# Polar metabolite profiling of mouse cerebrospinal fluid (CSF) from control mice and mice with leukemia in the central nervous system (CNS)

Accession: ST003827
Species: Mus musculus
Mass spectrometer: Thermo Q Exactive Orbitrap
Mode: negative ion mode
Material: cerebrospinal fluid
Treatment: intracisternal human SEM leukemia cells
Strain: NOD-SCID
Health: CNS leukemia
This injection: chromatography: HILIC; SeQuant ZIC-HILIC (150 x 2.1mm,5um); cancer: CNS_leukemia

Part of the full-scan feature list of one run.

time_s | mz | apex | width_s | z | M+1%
598 | 426.938 | 9.3e5 | 6 | - | -
598 | 144.030 | 1.5e6 | 107 | - | -
598 | 362.054 | 8.3e5 | 10 | - | -
598 | 381.104 | 7.1e5 | 43 | - | -
598 | 191.028 | 6.3e5 | 6 | - | -
600 | 477.070 | 2.7e6 | 12 | 1 | 16
600 | 76.012 | 2.5e6 | 13 | - | -
600 | 362.042 | 1.8e6 | 29 | - | -
600 | 213.002 | 1.5e6 | 16 | - | -
600 | 493.065 | 1.4e6 | 14 | 1 | 15
600 | 77.013 | 8.4e5 | 11 | - | -
600 | 294.994 | 8.3e5 | 14 | - | -
600 | 476.073 | 8.2e5 | 8 | - | -
600 | 446.063 | 7.8e5 | 10 | - | -
600 | 191.011 | 6.2e5 | 22 | - | -
600 | 246.062 | 6.1e5 | 26 | - | -
600 | 426.006 | 6.1e5 | 9 | - | -
600 | 599.020 | 6.1e5 | 6 | - | -
600 | 541.997 | 5.4e5 | 16 | 1 | 19
600 | 475.054 | 5.2e5 | 13 | - | -
600 | 418.044 | 4.7e5 | 14 | - | -
601 | 425.003 | 3.4e6 | 10 | - | -
601 | 137.041 | 1.9e6 | 11 | - | -
601 | 188.057 | 1.2e6 | 13 | - | -
601 | 453.089 | 7.2e5 | 16 | - | -
601 | 261.025 | 6.0e5 | 38 | - | -
601 | 262.065 | 4.9e5 | 13 | - | -
603 | 118.999 | 2.4e6 | 18 | - | -
603 | 72.993 | 1.1e6 | 19 | - | -
603 | 232.046 | 1.0e6 | 18 | - | -
603 | 398.054 | 9.6e5 | 14 | - | -
603 | 502.980 | 8.6e5 | 11 | - | -
603 | 132.030 | 7.8e5 | 18 | - | -
603 | 125.036 | 5.8e5 | 43 | - | -
603 | 504.058 | 5.2e5 | 13 | - | -
604 | 362.993 | 4.1e6 | 3 | - | -
604 | 257.982 | 3.9e6 | 3 | - | -
604 | 426.938 | 3.9e6 | 3 | - | -
604 | 364.991 | 3.5e6 | 3 | - | -
604 | 275.013 | 2.2e6 | 3 | - | -
604 | 405.029 | 1.8e6 | 10 | - | -
604 | 350.975 | 1.2e6 | 3 | - | -
604 | 586.993 | 6.3e5 | 5 | - | -
604 | 506.059 | 5.6e6 | 13 | 1 | 17
604 | 261.062 | 4.5e6 | 21 | - | -
604 | 503.055 | 2.6e6 | 12 | - | -
604 | 307.066 | 2.1e6 | 32 | - | -
604 | 251.052 | 2.0e6 | 12 | - | -
604 | 364.069 | 1.8e6 | 13 | 1 | 35
604 | 212.020 | 1.6e6 | 16 | - | -
604 | 118.051 | 1.1e6 | 19 | - | -
604 | 197.977 | 7.3e5 | 5 | - | -
604 | 201.004 | 6.6e5 | 14 | - | -
604 | 346.078 | 6.4e5 | 18 | - | -
604 | 120.067 | 6.1e5 | 45 | - | -
606 | 171.006 | 5.1e6 | 13 | - | -
606 | 200.028 | 1.5e6 | 16 | - | -
606 | 259.057 | 5.7e5 | 11 | - | -
606 | 165.019 | 5.7e5 | 11 | - | -
606 | 508.054 | 5.0e5 | 14 | - | -
608 | 362.993 | 2.4e6 | 3 | - | -
608 | 297.025 | 2.3e6 | 14 | 1 | 14
608 | 257.981 | 2.1e6 | 3 | - | -
608 | 275.013 | 2.0e6 | 3 | - | -
608 | 221.030 | 1.9e6 | 15 | - | -
608 | 426.938 | 1.7e6 | 4 | - | -
608 | 465.088 | 9.4e5 | 20 | - | -
608 | 307.989 | 8.6e5 | 4 | - | -
608 | 186.039 | 8.3e5 | 10 | - | -
608 | 458.040 | 7.4e5 | 22 | - | -
608 | 277.045 | 6.1e5 | 14 | - | -
608 | 304.061 | 4.8e5 | 12 | - | -
608 | 487.094 | 4.7e5 | 11 | - | -
609 | 469.084 | 4.9e5 | 12 | - | -
609 | 126.020 | 2.3e6 | 105 | - | -
609 | 439.110 | 1.9e6 | 28 | - | -
609 | 291.083 | 1.6e6 | 15 | - | -
609 | 198.041 | 1.5e6 | 19 | - | -
609 | 361.041 | 1.2e6 | 19 | - | -
609 | 357.047 | 1.1e6 | 24 | - | -
609 | 181.014 | 1.1e6 | 37 | - | -
609 | 307.031 | 1.1e6 | 13 | - | -
609 | 332.063 | 1.0e6 | 25 | - | -
609 | 137.036 | 7.4e5 | 43 | - | -
609 | 135.035 | 6.2e5 | 11 | - | -
609 | 415.052 | 5.9e5 | 25 | - | -
609 | 225.040 | 5.9e5 | 11 | - | -
609 | 176.056 | 5.6e5 | 16 | - | -
609 | 226.036 | 5.5e5 | 11 | - | -
609 | 174.077 | 4.9e5 | 45 | - | -
611 | 223.046 | 2.3e6 | 10 | - | -
611 | 359.062 | 1.1e6 | 18 | - | -
611 | 197.978 | 7.8e5 | 11 | - | -
611 | 166.061 | 6.8e5 | 16 | - | -
611 | 135.025 | 6.3e5 | 10 | - | -
611 | 100.987 | 6.3e5 | 8 | - | -
611 | 153.990 | 4.8e5 | 6 | - | -
612 | 419.083 | 8.1e5 | 16 | - | -
612 | 76.970 | 7.0e5 | 57 | - | -
612 | 203.067 | 4.8e5 | 10 | - | -
614 | 362.993 | 1.4e6 | 3 | - | -
614 | 262.057 | 1.2e6 | 13 | - | -
614 | 165.060 | 3.1e6 | 19 | - | -
614 | 320.063 | 2.6e6 | 30 | 1 | 13
614 | 289.057 | 1.6e6 | 16 | - | -
614 | 355.052 | 1.3e6 | 13 | - | -
614 | 403.052 | 1.1e6 | 21 | - | -
614 | 389.058 | 6.1e5 | 7 | - | -
614 | 268.030 | 5.9e5 | 13 | - | -
614 | 78.959 | 5.2e5 | 8 | - | -
616 | 210.029 | 4.2e6 | 13 | - | -
616 | 274.104 | 1.5e6 | 11 | - | -
616 | 382.080 | 1.4e6 | 10 | - | -
616 | 137.024 | 7.0e5 | 75 | - | -
616 | 135.035 | 6.5e5 | 6 | - | -
616 | 495.080 | 6.2e5 | 11 | - | -
616 | 205.035 | 5.3e5 | 18 | - | -
616 | 219.034 | 5.0e5 | 21 | - | -
616 | 417.068 | 4.9e5 | 32 | - | -
617 | 218.031 | 5.9e6 | 32 | - | -
617 | 127.999 | 2.9e6 | 70 | - | -
617 | 231.015 | 1.2e6 | 11 | - | -
617 | 397.043 | 1.1e6 | 13 | - | -
617 | 458.902 | 8.1e5 | 16 | - | -
617 | 147.036 | 8.0e5 | 6 | - | -
617 | 289.020 | 6.9e5 | 14 | - | -
617 | 228.015 | 5.8e5 | 6 | - | -
617 | 213.041 | 4.8e5 | 33 | - | -
619 | 116.035 | 4.2e6 | 10 | - | -
619 | 353.053 | 1.1e6 | 12 | - | -
619 | 380.052 | 1.0e6 | 15 | - | -
619 | 177.004 | 8.8e5 | 18 | - | -
619 | 290.052 | 8.1e5 | 13 | - | -
619 | 222.062 | 7.2e5 | 15 | - | -
619 | 291.053 | 6.9e5 | 21 | - | -
619 | 511.075 | 6.7e5 | 10 | - | -
619 | 439.054 | 5.9e5 | 11 | - | -
619 | 469.120 | 4.7e5 | 16 | - | -
620 | 382.052 | 5.3e5 | 10 | - | -
620 | 189.052 | 1.8e6 | 35 | - | -
620 | 129.014 | 1.4e6 | 8 | - | -
620 | 157.014 | 1.3e6 | 22 | - | -
620 | 502.980 | 9.9e5 | 8 | - | -
620 | 152.981 | 9.7e5 | 24 | - | -
621 | 441.050 | 9.3e5 | 11 | - | -
622 | 381.049 | 4.4e6 | 14 | - | -
622 | 231.051 | 3.2e6 | 14 | 1 | 13
622 | 443.014 | 2.7e6 | 11 | 1 | 14
622 | 425.004 | 2.5e6 | 14 | 1 | 17
622 | 191.010 | 1.5e6 | 14 | - | -
622 | 423.039 | 1.3e6 | 8 | - | -
622 | 387.057 | 1.2e6 | 39 | - | -
622 | 217.016 | 1.0e6 | 11 | - | -
622 | 520.991 | 9.0e5 | 11 | 1 | 14
622 | 347.043 | 8.8e5 | 6 | - | -
622 | 361.018 | 8.6e5 | 6 | - | -
622 | 599.020 | 8.2e5 | 10 | 1 | 32
622 | 343.029 | 7.0e5 | 6 | - | -
622 | 601.071 | 5.6e5 | 6 | - | -
622 | 436.054 | 5.6e5 | 8 | - | -
622 | 336.065 | 5.2e5 | 13 | - | -
622 | 181.062 | 5.0e5 | 37 | - | -
622 | 363.069 | 5.0e5 | 12 | - | -
622 | 286.919 | 4.9e5 | 19 | - | -
622 | 299.041 | 4.9e5 | 13 | - | -
622 | 227.020 | 4.9e5 | 19 | - | -
623 | 635.043 | 5.7e5 | 8 | - | -
623 | 461.024 | 5.3e5 | 11 | - | -
624 | 193.024 | 3.4e6 | 21 | - | -
624 | 149.034 | 2.2e6 | 19 | - | -
624 | 130.999 | 1.8e6 | 30 | - | -
624 | 88.012 | 1.6e6 | 22 | - | -
624 | 617.033 | 8.1e5 | 10 | - | -
624 | 315.036 | 6.9e5 | 29 | - | -
625 | 421.074 | 1.2e6 | 12 | - | -
625 | 191.011 | 1.6e6 | 14 | - | -
625 | 191.029 | 1.4e6 | 17 | - | -
625 | 211.035 | 1.1e6 | 16 | - | -
625 | 385.052 | 9.3e5 | 14 | - | -
625 | 129.058 | 7.4e5 | 21 | - | -
625 | 257.981 | 5.3e5 | 4 | - | -
625 | 86.033 | 5.2e5 | 13 | - | -
627 | 83.014 | 6.0e6 | 24 | - | -
627 | 131.024 | 2.6e6 | 22 | - | -
627 | 102.028 | 1.7e6 | 25 | - | -
627 | 147.024 | 1.4e6 | 17 | - | -
627 | 421.024 | 8.9e5 | 15 | - | -
628 | 400.046 | 1.4e6 | 14 | - | -
628 | 163.017 | 1.2e6 | 6 | - | -
628 | 208.046 | 1.0e6 | 16 | - | -
628 | 125.002 | 5.2e5 | 8 | - | -
628 | 146.982 | 4.8e5 | 17 | - | -
630 | 440.998 | 3.7e6 | 13 | 1 | 24
630 | 118.998 | 2.6e6 | 16 | - | -
630 | 76.012 | 1.8e6 | 16 | - | -
630 | 422.989 | 1.7e6 | 12 | - | -
630 | 615.017 | 1.6e6 | 11 | 1 | 23
630 | 233.011 | 1.6e6 | 14 | - | -
630 | 189.021 | 1.5e6 | 16 | - | -
630 | 114.020 | 1.4e6 | 32 | - | -
630 | 633.027 | 1.3e6 | 10 | - | -
630 | 137.035 | 8.0e5 | 10 | - | -
630 | 77.013 | 8.0e5 | 11 | - | -
630 | 211.025 | 7.3e5 | 8 | - | -
630 | 353.073 | 5.8e5 | 8 | - | -
630 | 249.025 | 5.6e5 | 5 | - | -
630 | 131.026 | 5.0e5 | 13 | - | -
631 | 631.012 | 1.4e6 | 8 | 1 | 28
631 | 518.975 | 7.7e5 | 14 | - | -
631 | 209.019 | 3.3e6 | 14 | - | -
631 | 112.012 | 2.7e6 | 24 | - | -
631 | 165.029 | 2.0e6 | 14 | - | -
631 | 437.019 | 2.0e6 | 14 | - | -
631 | 100.012 | 1.6e6 | 25 | - | -
631 | 437.006 | 9.1e5 | 8 | 1 | 9
631 | 101.044 | 8.9e5 | 35 | - | -
631 | 164.996 | 7.0e5 | 22 | - | -
631 | 534.970 | 6.7e5 | 7 | - | -
631 | 193.062 | 6.1e5 | 22 | - | -
631 | 457.996 | 4.8e5 | 6 | - | -
633 | 649.022 | 5.6e5 | 10 | 1 | 18
633 | 110.025 | 4.5e6 | 43 | - | -
633 | 73.029 | 4.5e6 | 21 | - | -
633 | 453.994 | 3.9e6 | 10 | - | -
633 | 438.983 | 3.2e6 | 9 | 1 | 18
633 | 316.068 | 2.5e6 | 14 | - | -
633 | 98.025 | 1.8e6 | 29 | - | -
633 | 378.037 | 1.5e6 | 12 | - | -
633 | 456.993 | 1.4e6 | 11 | - | -
633 | 182.046 | 9.5e5 | 33 | - | -
633 | 194.046 | 7.7e5 | 21 | - | -
633 | 459.009 | 7.5e5 | 10 | - | -
633 | 369.046 | 6.8e5 | 16 | - | -
633 | 212.056 | 6.5e5 | 32 | - | -
633 | 166.051 | 6.4e5 | 33 | - | -
633 | 128.980 | 6.4e5 | 19 | - | -
633 | 647.006 | 6.0e5 | 8 | 1 | 34
633 | 465.070 | 5.6e5 | 5 | - | -
633 | 306.083 | 5.5e5 | 7 | - | -
633 | 207.051 | 5.5e5 | 13 | - | -
633 | 438.022 | 5.2e5 | 11 | - | -
633 | 118.023 | 5.2e5 | 6 | - | -
634 | 379.033 | 4.7e6 | 17 | 1 | 14
635 | 325.078 | 3.3e6 | 12 | - | -
635 | 417.041 | 1.1e6 | 10 | - | -
635 | 184.062 | 1.0e6 | 17 | - | -
635 | 128.007 | 9.2e5 | 30 | - | -
635 | 99.056 | 9.0e5 | 25 | - | -
635 | 118.051 | 8.8e5 | 14 | - | -
635 | 260.041 | 7.7e5 | 8 | - | -
635 | 154.051 | 7.0e5 | 45 | - | -
635 | 454.997 | 6.8e5 | 8 | - | -
635 | 84.045 | 6.4e5 | 19 | - | -
636 | 341.073 | 1.7e6 | 22 | - | -
636 | 129.039 | 1.4e6 | 108 | - | -
636 | 228.996 | 1.3e6 | 16 | - | -
636 | 436.976 | 1.2e6 | 14 | - | -
636 | 276.072 | 8.1e5 | 17 | - | -
636 | 164.035 | 7.0e5 | 14 | - | -
636 | 139.051 | 6.9e5 | 14 | - | -
636 | 247.031 | 6.4e5 | 11 | - | -
636 | 223.025 | 6.3e5 | 18 | - | -
636 | 148.061 | 5.9e5 | 29 | - | -
636 | 326.081 | 4.7e5 | 10 | - | -
638 | 257.030 | 2.1e6 | 14 | - | -
638 | 184.025 | 1.7e6 | 13 | - | -
638 | 172.025 | 1.4e6 | 32 | - | -
638 | 242.031 | 1.3e6 | 10 | - | -
638 | 205.035 | 1.0e6 | 11 | - | -
638 | 444.059 | 8.3e5 | 10 | - | -
638 | 198.004 | 6.9e5 | 10 | - | -
638 | 147.056 | 6.0e5 | 10 | - | -
639 | 302.052 | 2.3e6 | 19 | - | -
639 | 88.988 | 5.1e6 | 29 | - | -
639 | 135.056 | 3.4e6 | 24 | - | -
639 | 228.051 | 2.9e6 | 13 | - | -
639 | 140.035 | 1.5e6 | 40 | - | -
639 | 337.040 | 1.3e6 | 15 | - | -
639 | 251.041 | 1.0e6 | 13 | - | -
639 | 105.015 | 8.7e5 | 6 | - | -
639 | 232.046 | 8.2e5 | 17 | - | -
639 | 166.015 | 6.1e5 | 14 | - | -
639 | 185.009 | 5.7e5 | 6 | - | -
639 | 379.022 | 5.2e5 | 13 | - | -
639 | 175.051 | 5.0e5 | 8 | - | -
639 | 130.051 | 4.8e5 | 14 | - | -
641 | 410.988 | 1.2e6 | 8 | 1 | 7
641 | 376.021 | 5.6e6 | 10 | - | -
641 | 394.031 | 5.4e6 | 10 | - | -
641 | 369.031 | 3.6e6 | 10 | 1 | 15
641 | 140.012 | 3.6e6 | 13 | - | -
641 | 307.067 | 2.6e6 | 13 | - | -
641 | 426.982 | 1.4e6 | 7 | - | -
641 | 408.972 | 9.2e5 | 12 | 1 | 23
641 | 153.990 | 5.8e5 | 6 | - | -
643 | 385.026 | 3.5e6 | 11 | 1 | 13
643 | 387.042 | 1.9e6 | 10 | - | -
643 | 137.035 | 9.0e5 | 5 | - | -
644 | 105.015 | 1.9e6 | 11 | - | -
644 | 197.977 | 7.5e5 | 11 | - | -
644 | 147.056 | 4.9e5 | 19 | - | -
646 | 105.024 | 8.5e5 | 8 | - | -
646 | 72.993 | 7.7e5 | 29 | - | -
646 | 556.973 | 6.0e5 | 8 | - | -
646 | 304.067 | 5.0e5 | 18 | - | -
646 | 474.949 | 4.8e5 | 14 | - | -
647 | 88.988 | 5.5e6 | 5 | - | -
647 | 107.023 | 3.5e6 | 19 | - | -
647 | 219.032 | 3.3e6 | 16 | 1 | 9
647 | 247.027 | 3.1e6 | 12 | 1 | 10
647 | 348.026 | 2.7e6 | 18 | - | -
647 | 187.025 | 1.7e6 | 18 | - | -
647 | 274.981 | 9.1e5 | 11 | - | -
647 | 255.015 | 8.0e5 | 23 | - | -
647 | 257.981 | 8.0e5 | 4 | - | -
647 | 333.059 | 7.6e5 | 11 | - | -
647 | 246.030 | 7.4e5 | 10 | - | -
647 | 169.014 | 6.4e5 | 18 | - | -
647 | 197.996 | 6.4e5 | 8 | - | -
647 | 241.035 | 5.5e5 | 35 | - | -
647 | 90.752 | 5.0e5 | 13 | - | -
649 | 291.017 | 4.0e6 | 16 | - | -
649 | 407.084 | 2.7e6 | 22 | 1 | 16
649 | 318.015 | 1.8e6 | 10 | - | -
649 | 290.020 | 9.6e5 | 15 | - | -
649 | 203.000 | 8.8e5 | 18 | - | -
649 | 320.015 | 8.2e5 | 8 | - | -
649 | 476.938 | 8.2e5 | 7 | - | -
649 | 218.035 | 7.8e5 | 13 | - | -
649 | 458.903 | 6.9e5 | 27 | - | -
649 | 194.946 | 6.3e5 | 6 | - | -
649 | 131.015 | 5.7e5 | 16 | - | -
649 | 170.046 | 5.7e5 | 16 | - | -
649 | 295.885 | 5.5e5 | 20 | - | -
649 | 415.052 | 5.2e5 | 14 | - | -
649 | 259.022 | 4.9e5 | 11 | - | -
651 | 87.009 | 5.6e6 | 32 | - | -
651 | 193.035 | 4.4e6 | 27 | 1 | 11
651 | 237.025 | 3.9e6 | 10 | - | -
651 | 171.997 | 2.2e6 | 11 | - | -
651 | 134.018 | 1.7e6 | 11 | - | -
651 | 105.048 | 1.0e6 | 13 | - | -
651 | 179.008 | 9.5e5 | 18 | - | -
651 | 292.020 | 5.5e5 | 5 | - | -
651 | 280.978 | 5.3e5 | 13 | - | -
651 | 76.970 | 5.3e5 | 32 | - | -
651 | 351.027 | 5.0e5 | 8 | - | -
651 | 362.029 | 4.8e5 | 10 | - | -
651 | 378.962 | 4.7e5 | 10 | - | -
652 | 180.059 | 1.6e6 | 13 | - | -
652 | 146.046 | 1.4e6 | 18 | - | -
652 | 78.959 | 1.2e6 | 18 | - | -
652 | 366.009 | 1.0e6 | 14 | - | -
652 | 273.073 | 8.6e5 | 12 | - | -
652 | 345.058 | 7.7e5 | 13 | - | -
652 | 334.019 | 5.8e5 | 9 | - | -
652 | 231.015 | 5.4e5 | 14 | - | -
652 | 378.049 | 5.4e5 | 10 | 1 | 15
652 | 482.059 | 4.9e5 | 5 | - | -
652 | 444.063 | 4.7e5 | 12 | - | -
654 | 236.041 | 4.6e6 | 11 | - | -
654 | 421.043 | 2.6e6 | 10 | - | -
654 | 142.981 | 1.2e6 | 45 | - | -
654 | 414.053 | 1.1e6 | 10 | - | -
654 | 201.040 | 6.6e5 | 32 | - | -
654 | 130.051 | 5.4e5 | 11 | - | -
654 | 408.060 | 5.1e5 | 8 | - | -
654 | 131.035 | 4.9e5 | 13 | - | -
655 | 522.976 | 8.2e5 | 15 | - | -
655 | 451.053 | 6.9e5 | 14 | - | -
655 | 134.046 | 4.0e6 | 13 | - | -
655 | 392.028 | 2.9e6 | 5 | - | -
655 | 321.047 | 2.1e6 | 18 | - | -
655 | 393.068 | 1.8e6 | 15 | - | -
655 | 385.042 | 1.6e6 | 24 | - | -
655 | 161.046 | 1.6e6 | 19 | - | -
655 | 453.033 | 1.1e6 | 13 | - | -
655 | 365.017 | 1.1e6 | 21 | - | -
655 | 104.990 | 8.9e5 | 19 | - | -
655 | 391.032 | 8.1e5 | 6 | - | -
655 | 233.030 | 7.7e5 | 18 | - | -
655 | 215.033 | 7.1e5 | 13 | - | -
655 | 507.044 | 6.2e5 | 11 | - | -
655 | 112.040 | 5.7e5 | 18 | - | -
655 | 286.919 | 5.6e5 | 27 | - | -
655 | 264.072 | 5.1e5 | 29 | - | -
656 | 275.041 | 1.2e6 | 13 | - | -
656 | 243.015 | 7.2e5 | 8 | - | -
657 | 275.013 | 5.1e6 | 3 | - | -
657 | 572.978 | 4.5e6 | 3 | - | -
657 | 364.991 | 4.1e6 | 3 | - | -
657 | 259.984 | 3.0e6 | 3 | - | -
657 | 206.031 | 2.3e6 | 11 | - | -
657 | 602.988 | 2.3e6 | 3 | - | -
657 | 426.938 | 2.3e6 | 3 | - | -
657 | 198.986 | 2.2e6 | 19 | - | -
657 | 152.989 | 2.0e6 | 10 | - | -
657 | 320.031 | 1.8e6 | 3 | - | -
657 | 350.976 | 1.8e6 | 3 | - | -
657 | 276.987 | 1.7e6 | 3 | - | -
